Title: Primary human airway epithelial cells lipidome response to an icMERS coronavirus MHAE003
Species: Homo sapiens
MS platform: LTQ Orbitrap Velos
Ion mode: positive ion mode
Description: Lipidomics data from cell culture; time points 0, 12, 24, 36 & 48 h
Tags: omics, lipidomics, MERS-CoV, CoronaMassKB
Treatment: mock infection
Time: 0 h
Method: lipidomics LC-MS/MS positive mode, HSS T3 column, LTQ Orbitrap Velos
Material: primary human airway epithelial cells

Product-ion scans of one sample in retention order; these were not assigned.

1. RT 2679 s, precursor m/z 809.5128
184.1575 <30>  255.3219 <60>  283.3508 <25>  284.7157 <17>  453.1411 <19>  549.7278 <16>  624.7485 <20>  626.8060 <16>  668.8252 <27>  724.8007 <100>
735.3164 <20>  749.8615 <25>  750.8762 <73>  751.8462 <28>  774.7418 <17>  791.7412 <100>  792.8263 <31>  800.7764 <54>

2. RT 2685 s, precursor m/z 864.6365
359.4212 <4>  381.4619 <3>  387.4073 <5>  425.5012 <4>  485.4110 <6>  487.5656 <14>  515.5461 <17>  531.5793 <4>  559.6343 <6>  663.7384 <3>
665.7545 <4>  722.7334 <6>  734.7434 <4>  787.7407 <5>  805.8826 <18>  846.1274 <4>  847.1670 <35>  847.8693 <100>

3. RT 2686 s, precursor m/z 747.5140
184.0728 <100>  185.0764 <14>  563.4612 <5>  564.4669 <25>  688.4648 <4>

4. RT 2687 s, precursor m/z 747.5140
184.1169 <41>  185.1777 <8>  391.3354 <10>  562.7321 <13>  564.7432 <10>  606.8340 <12>  634.6994 <13>  635.6696 <14>  662.6493 <7>  671.8344 <9>
687.6725 <37>  688.6523 <100>  689.7698 <21>  704.7504 <12>  711.7769 <6>  728.9614 <12>  729.8250 <48>  730.7909 <12>

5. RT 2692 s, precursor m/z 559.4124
154.1572 <89>  154.8253 <8>  446.4866 <66>  501.5960 <5>  502.8193 <100>  514.5143 <26>  515.2820 <4>  540.7585 <14>  541.6179 <72>  542.6422 <5>

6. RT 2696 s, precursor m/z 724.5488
184.1726 <100>  335.3925 <14>  361.4171 <10>  364.4238 <21>  386.4480 <4>  390.4339 <44>  541.6376 <10>  583.7178 <11>  625.7472 <3>  665.6229 <57>
705.7798 <4>  706.7618 <18>  707.6050 <4>

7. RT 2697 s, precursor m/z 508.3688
138.1819 <4>  315.1313 <74>  410.4851 <3>  434.6963 <4>  435.7696 <3>  449.7204 <4>  450.7287 <6>  452.5454 <17>  461.7286 <5>  462.5434 <31>
463.4625 <8>  472.7655 <10>  473.6801 <3>  476.7487 <5>  480.7421 <4>  490.6538 <100>  491.5995 <19>  493.7498 <5>

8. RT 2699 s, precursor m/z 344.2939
255.0828 <26>  289.2538 <35>  327.3183 <100>  329.3755 <63>  330.3927 <21>

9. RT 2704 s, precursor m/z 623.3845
399.1348 <8>  455.1971 <61>  511.2599 <100>  567.3221 <27>

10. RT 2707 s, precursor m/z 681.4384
109.1009 <3>  134.9814 <31>  184.0729 <100>  185.0767 <8>  227.2001 <7>  547.4717 <12>  569.4513 <20>

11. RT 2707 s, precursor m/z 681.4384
184.1340 <18>  547.7415 <3>  551.5956 <4>  569.6461 <100>  593.8058 <4>  605.7764 <6>  607.7966 <4>  617.8134 <6>  618.8447 <5>  621.6865 <5>
622.6808 <4>  623.7428 <12>  624.7573 <7>  625.6702 <11>  635.7938 <4>  662.8558 <14>  663.7621 <27>  664.7133 <8>

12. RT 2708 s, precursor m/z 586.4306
248.2238 <7>  320.3180 <38>  474.6788 <14>  514.6894 <7>  523.6648 <8>  526.6496 <7>  528.6532 <12>  529.6608 <7>  530.5583 <43>  531.3405 <7>
540.7743 <8>  541.6010 <12>  550.8646 <24>  551.6768 <8>  554.8163 <8>  567.8711 <24>  568.6970 <100>  569.5145 <36>

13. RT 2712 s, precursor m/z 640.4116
522.3370 <12>  550.8696 <12>  552.6996 <7>  554.8862 <12>  559.6871 <9>  564.6486 <12>  568.8516 <14>  577.7383 <30>  580.4993 <17>  582.6545 <31>
583.4458 <9>  584.5253 <53>  595.5284 <15>  597.0256 <11>  605.5608 <11>  621.7551 <17>  622.7485 <100>  623.7573 <76>

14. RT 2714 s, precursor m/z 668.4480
455.1970 <23>  511.2598 <100>  567.3223 <75>  623.3842 <19>

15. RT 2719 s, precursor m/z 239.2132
98.0674 <7>  109.1135 <7>  124.1051 <100>  133.0477 <14>  155.2020 <4>  164.2003 <45>  177.1385 <6>  182.8430 <29>  223.0704 <13>

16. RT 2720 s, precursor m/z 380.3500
111.0439 <18>  270.3151 <100>  352.3569 <17>  380.3551 <62>

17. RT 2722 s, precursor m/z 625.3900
251.1848 <6>  341.2314 <5>  411.4742 <5>  503.5382 <6>  512.4395 <5>  513.4327 <11>  515.5219 <18>  517.5372 <23>  533.5091 <28>  567.6844 <3>
568.5422 <36>  569.4819 <100>  570.1843 <7>  606.8757 <5>  607.6076 <63>

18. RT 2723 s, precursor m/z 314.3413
138.8597 <19>  165.7930 <17>  179.0681 <50>  228.0301 <100>  285.2166 <26>  286.2787 <44>  286.9039 <19>

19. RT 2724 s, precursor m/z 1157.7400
95.0852 <3>  227.2000 <100>  228.2033 <29>  255.2312 <28>  256.2338 <8>  283.2627 <100>  284.2661 <41>

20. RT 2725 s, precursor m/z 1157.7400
285.1643 <11>  316.7663 <5>  331.1838 <7>  359.4303 <6>  487.6944 <6>  513.6921 <5>  515.7881 <4>  544.9362 <5>  587.7652 <4>  602.6550 <5>
631.8163 <8>  645.7705 <4>  702.0278 <5>  857.7902 <10>  859.0045 <5>  1120.7921 <4>  1139.7479 <15>  1141.1296 <100>

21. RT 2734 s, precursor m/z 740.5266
277.2935 <7>  278.1964 <24>  349.4267 <5>  351.3475 <100>  377.4604 <5>  390.3568 <43>  391.3821 <6>  402.3677 <17>  463.5244 <65>  474.4695 <26>
523.6170 <10>  526.6292 <28>  599.6694 <53>  642.6179 <8>  681.6089 <16>  722.0643 <9>  722.7488 <78>  723.6890 <7>

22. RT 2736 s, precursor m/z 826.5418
184.1422 <53>  184.8517 <5>  512.8607 <5>  544.4783 <6>  626.6557 <7>  641.8166 <10>  685.8258 <15>  704.1046 <5>  712.7506 <5>  714.8939 <11>
724.8173 <7>  739.6603 <5>  767.8849 <11>  768.9065 <5>  783.7264 <5>  790.8898 <7>  792.8832 <19>  808.9095 <100>

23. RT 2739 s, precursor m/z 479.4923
137.1434 <8>  149.1021 <6>  165.1660 <10>  177.1870 <7>  195.2132 <8>  244.2759 <11>  311.3419 <6>  324.6617 <6>  391.6570 <6>  406.3079 <18>
418.7207 <14>  421.3315 <18>  423.5107 <100>  443.6926 <31>  447.6952 <7>  449.6875 <9>  451.7487 <6>

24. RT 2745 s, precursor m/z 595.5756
497.5965 <5>  499.6503 <5>  532.6545 <7>  535.7458 <8>  536.7452 <5>  537.7477 <22>  539.4327 <81>  540.2101 <5>  548.8416 <6>  549.7578 <13>
550.8143 <10>  551.8064 <7>  559.6748 <6>  560.6340 <6>  563.6918 <9>  576.8760 <14>  577.8232 <100>  578.7959 <26>

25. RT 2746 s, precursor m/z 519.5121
151.1602 <15>  165.1649 <4>  501.6559 <100>  502.6076 <4>

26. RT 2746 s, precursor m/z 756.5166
110.0212 <3>  120.9659 <14>  184.0730 <20>  207.9977 <100>  549.4867 <28>  571.4692 <10>

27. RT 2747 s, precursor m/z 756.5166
184.0535 <14>  208.0279 <100>  549.6559 <69>  571.6368 <37>  589.7764 <6>  615.6912 <53>  642.5865 <6>  643.7508 <7>  644.6730 <17>  658.7477 <41>
669.6383 <90>  682.7457 <8>  697.7450 <14>  698.7319 <16>  711.6757 <7>  738.0364 <7>  738.7388 <48>  739.6094 <11>

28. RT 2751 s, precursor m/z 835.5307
356.1897 <18>  479.2780 <14>  499.3307 <14>  549.7533 <19>  553.4785 <24>  571.5814 <14>  575.6617 <66>  581.5640 <30>  723.8224 <25>  748.0031 <17>
750.8271 <36>  761.6780 <14>  776.9751 <23>  777.8763 <16>  799.9750 <22>  817.3486 <28>  817.9838 <100>  818.7585 <17>

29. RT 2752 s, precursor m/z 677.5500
184.0728 <100>  185.0765 <26>  186.0773 <12>

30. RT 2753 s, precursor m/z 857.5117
283.0552 <100>  283.8142 <8>  575.6581 <48>  597.6334 <59>  615.6705 <7>

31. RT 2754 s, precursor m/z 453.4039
378.8448 <5>  381.1711 <28>  393.4745 <29>  397.4620 <100>  408.7272 <20>  420.6846 <4>  424.7217 <6>  425.7073 <8>

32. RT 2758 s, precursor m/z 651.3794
121.0646 <21>  149.0959 <100>  177.0908 <13>  307.1089 <6>  363.1714 <27>  419.2339 <6>

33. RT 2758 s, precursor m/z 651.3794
149.0966 <5>  177.1622 <12>  363.3123 <17>  418.6702 <3>  419.3867 <49>  445.3643 <14>  475.4122 <49>  476.0210 <3>  529.4515 <4>  595.4721 <100>
596.0977 <5>

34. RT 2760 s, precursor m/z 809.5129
184.1375 <64>  185.1317 <14>  624.7424 <34>  626.7952 <13>  651.7385 <14>  668.8566 <31>  678.6968 <17>  697.8475 <15>  733.3125 <13>  735.7726 <23>
749.9099 <15>  750.8380 <20>  751.8771 <18>  774.6147 <68>  791.9141 <100>  792.8372 <19>  800.7659 <24>  801.4058 <13>

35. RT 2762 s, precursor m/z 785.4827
184.0729 <68>  185.0766 <5>  307.1087 <14>  363.1708 <100>  419.2332 <39>  475.2968 <7>

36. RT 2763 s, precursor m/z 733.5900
184.2166 <100>  185.1616 <12>  207.2312 <7>  327.8227 <7>  340.7492 <11>  547.8222 <10>  548.7364 <36>  549.7221 <13>  592.6564 <23>  606.7830 <7>
616.9921 <10>  657.7075 <66>  675.6550 <70>  677.7578 <8>  701.8800 <8>  714.8829 <8>  715.8882 <51>  716.8153 <28>

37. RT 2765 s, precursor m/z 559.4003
447.7108 <3>  485.6530 <3>  496.3369 <3>  500.8351 <4>  501.6961 <14>  502.8401 <100>  503.5999 <35>  513.7878 <6>  514.6138 <3>  523.6774 <5>
527.6995 <3>  540.6647 <18>  541.6435 <83>  542.6334 <11>

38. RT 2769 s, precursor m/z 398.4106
99.0799 <3>  102.0908 <6>  285.1606 <14>  286.1641 <31>  300.3256 <20>  310.3358 <3>  338.3429 <8>  341.2236 <22>  342.2264 <100>  350.3763 <11>
352.3125 <9>  352.3544 <4>  368.3877 <85>  380.3875 <90>

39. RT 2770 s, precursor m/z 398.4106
341.3586 <17>  342.3902 <100>  381.4547 <28>

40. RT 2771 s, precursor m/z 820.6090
227.2567 <75>  255.3197 <100>  515.6115 <4>  802.8547 <6>  803.8118 <41>

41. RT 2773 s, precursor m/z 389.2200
123.1543 <4>  135.0876 <11>  149.1653 <13>  203.2162 <8>  333.2631 <100>  334.1099 <9>  371.4556 <21>

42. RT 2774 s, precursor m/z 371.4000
116.9678 <16>  171.1122 <4>  195.0356 <100>  268.9489 <7>  301.3289 <4>  310.9964 <9>  315.3082 <5>  329.0076 <6>  353.0436 <3>

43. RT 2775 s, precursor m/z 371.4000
129.1377 <7>  171.1978 <6>  195.0841 <14>  203.2512 <9>  231.2853 <5>  259.2477 <26>  287.3355 <7>  295.0627 <4>  313.1675 <4>  315.3925 <35>
329.1607 <37>  352.7387 <6>  353.3678 <36>  355.2011 <100>

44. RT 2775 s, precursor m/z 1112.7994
227.2000 <97>  255.2311 <60>  283.2625 <100>

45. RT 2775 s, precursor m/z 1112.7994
227.2355 <20>  255.2561 <38>  283.3161 <100>  284.1640 <4>  1095.4412 <4>  1096.1145 <24>

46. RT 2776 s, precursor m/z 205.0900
121.1356 <27>  124.1100 <8>  135.1371 <73>  149.1428 <100>  161.0820 <4>  164.1148 <6>  167.2059 <3>  188.0993 <19>  195.0870 <4>

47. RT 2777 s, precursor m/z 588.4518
227.2876 <8>  308.2726 <7>  364.3990 <7>  475.4926 <7>  476.5395 <10>  486.7487 <7>  501.5889 <24>  528.7410 <7>  530.6710 <13>  531.6522 <9>
532.6608 <27>  543.6655 <17>  551.8129 <7>  552.7844 <13>  553.6735 <7>  569.7667 <27>  570.7372 <100>  571.6619 <18>

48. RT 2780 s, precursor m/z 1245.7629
461.5233 <35>  556.8551 <64>  662.8676 <26>  663.8556 <27>  682.5936 <40>  860.8887 <48>  875.7682 <29>  993.7466 <30>  1043.0221 <30>  1051.1802 <35>
1088.1268 <100>  1103.0209 <40>  1116.1566 <41>  1131.3195 <41>  1132.0159 <33>  1134.1982 <66>  1186.4628 <32>  1221.1183 <35>

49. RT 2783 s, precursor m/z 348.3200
108.9599 <17>  123.1501 <24>  151.1172 <22>  165.1889 <14>  177.1812 <17>  189.2142 <11>  218.1844 <14>  219.9409 <10>  243.2590 <9>  264.3311 <23>
288.3555 <27>  289.1984 <9>  291.3022 <22>  292.2617 <44>  312.7410 <32>  317.9042 <14>  320.3722 <10>  331.3528 <100>

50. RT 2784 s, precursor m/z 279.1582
149.1065 <18>  205.1280 <100>  261.3294 <3>

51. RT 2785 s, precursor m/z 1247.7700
281.1318 <31>  362.3456 <29>  588.6521 <40>  777.7892 <28>  882.9438 <62>  891.6664 <33>  961.9568 <27>  1024.1555 <45>  1025.0343 <26>  1044.9927 <100>
1072.0371 <26>  1093.3669 <39>  1135.2441 <53>  1136.2788 <37>  1162.4827 <31>  1216.5455 <47>  1229.3087 <42>  1231.3918 <66>

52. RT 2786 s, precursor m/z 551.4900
219.2529 <4>  220.2659 <4>  237.2833 <9>  238.2848 <8>  267.2852 <4>  312.3732 <4>  313.3820 <74>  314.3828 <100>  315.3667 <23>  491.5833 <4>
495.4435 <11>  532.7357 <11>  533.6858 <15>

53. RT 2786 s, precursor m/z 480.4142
140.1431 <5>  141.1463 <2>  417.4194 <4>  433.4142 <69>  434.4178 <25>  480.4147 <100>

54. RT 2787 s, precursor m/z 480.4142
140.1871 <100>  141.1626 <54>  197.2421 <7>  214.2542 <22>  215.1559 <10>  271.2896 <14>  383.4576 <49>  418.6603 <27>  419.6528 <7>  421.6955 <16>
422.5155 <14>  427.3964 <8>  444.8535 <8>  448.7651 <8>  449.8628 <11>  450.6852 <7>  451.6919 <10>  452.8249 <11>

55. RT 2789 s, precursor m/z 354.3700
103.1152 <100>  175.1422 <55>  267.0684 <6>  337.4034 <39>

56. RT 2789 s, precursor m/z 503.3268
391.2026 <6>  419.2335 <19>  446.2885 <6>  447.2645 <100>  503.3266 <70>

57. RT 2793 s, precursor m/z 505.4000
447.5467 <6>  448.4427 <24>  449.4345 <100>  459.6519 <5>  469.6505 <6>  488.5173 <6>

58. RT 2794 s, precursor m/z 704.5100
184.0730 <100>  185.0767 <25>  186.0774 <10>

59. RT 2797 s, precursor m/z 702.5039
184.1288 <100>  184.8285 <13>  642.6326 <13>  643.6475 <4>

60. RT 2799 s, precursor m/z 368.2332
255.2261 <7>  256.2854 <4>  311.3220 <46>  312.3413 <77>  339.3341 <18>  340.3791 <14>  353.3304 <100>  353.9484 <8>

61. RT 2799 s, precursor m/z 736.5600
390.3829 <3>  549.6392 <16>  550.6704 <17>  551.6750 <100>  678.7546 <15>  718.7803 <6>

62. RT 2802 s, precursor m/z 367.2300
255.3129 <9>  311.2953 <100>  312.2419 <5>  339.4011 <22>

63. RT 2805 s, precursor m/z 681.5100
184.0728 <100>  185.0764 <36>  186.0771 <33>  187.0804 <4>

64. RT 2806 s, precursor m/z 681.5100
184.1104 <100>  185.0840 <50>  186.1183 <32>  187.0623 <5>  569.6999 <5>  625.7224 <4>  663.8256 <6>

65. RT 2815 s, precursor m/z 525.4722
467.5541 <100>  469.3717 <3>  506.6788 <3>

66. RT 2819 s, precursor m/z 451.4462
95.0944 <10>  97.1224 <9>  109.1312 <25>  123.1150 <25>  137.0663 <15>  139.1575 <15>  140.1763 <7>  151.1343 <38>  153.1314 <9>  177.1598 <6>
193.2394 <34>  207.2633 <13>  225.2802 <6>  349.4255 <11>  392.4765 <11>  395.4606 <100>

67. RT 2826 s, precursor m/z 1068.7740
99.0438 <3>  227.2000 <95>  255.2311 <65>  283.2626 <100>

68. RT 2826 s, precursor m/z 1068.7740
227.2737 <100>  228.1231 <3>  271.3000 <3>  415.4453 <6>  487.3855 <4>  515.6033 <4>  531.6605 <3>  543.5300 <7>  587.6069 <5>  869.9468 <3>
956.1467 <7>  1051.2108 <8>  1052.1084 <35>

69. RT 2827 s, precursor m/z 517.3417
247.1138 <4>  405.4471 <5>  419.3397 <9>  461.3746 <24>  475.4280 <100>  498.6576 <3>  499.5892 <18>

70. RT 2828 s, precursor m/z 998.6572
494.7312 <22>  512.6664 <100>  674.2359 <9>  674.8859 <16>  836.8783 <44>  886.0299 <5>  887.1106 <7>  964.1123 <5>  980.9877 <14>  981.8549 <5>

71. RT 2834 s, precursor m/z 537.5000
481.5614 <4>  490.7207 <100>  491.3590 <5>  503.6916 <4>  504.3500 <8>  518.7403 <5>  519.7045 <14>  520.3547 <23>

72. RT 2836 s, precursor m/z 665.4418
553.6183 <6>  589.7131 <5>  605.8999 <5>  606.9053 <7>  607.6321 <67>  608.6816 <28>  609.5759 <100>  629.7223 <3>  633.7805 <3>  646.7590 <12>
647.7266 <38>  648.8147 <4>

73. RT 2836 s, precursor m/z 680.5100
184.0729 <100>  185.0765 <27>  186.0773 <13>

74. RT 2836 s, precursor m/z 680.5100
184.2079 <100>  185.2208 <30>  186.1733 <10>
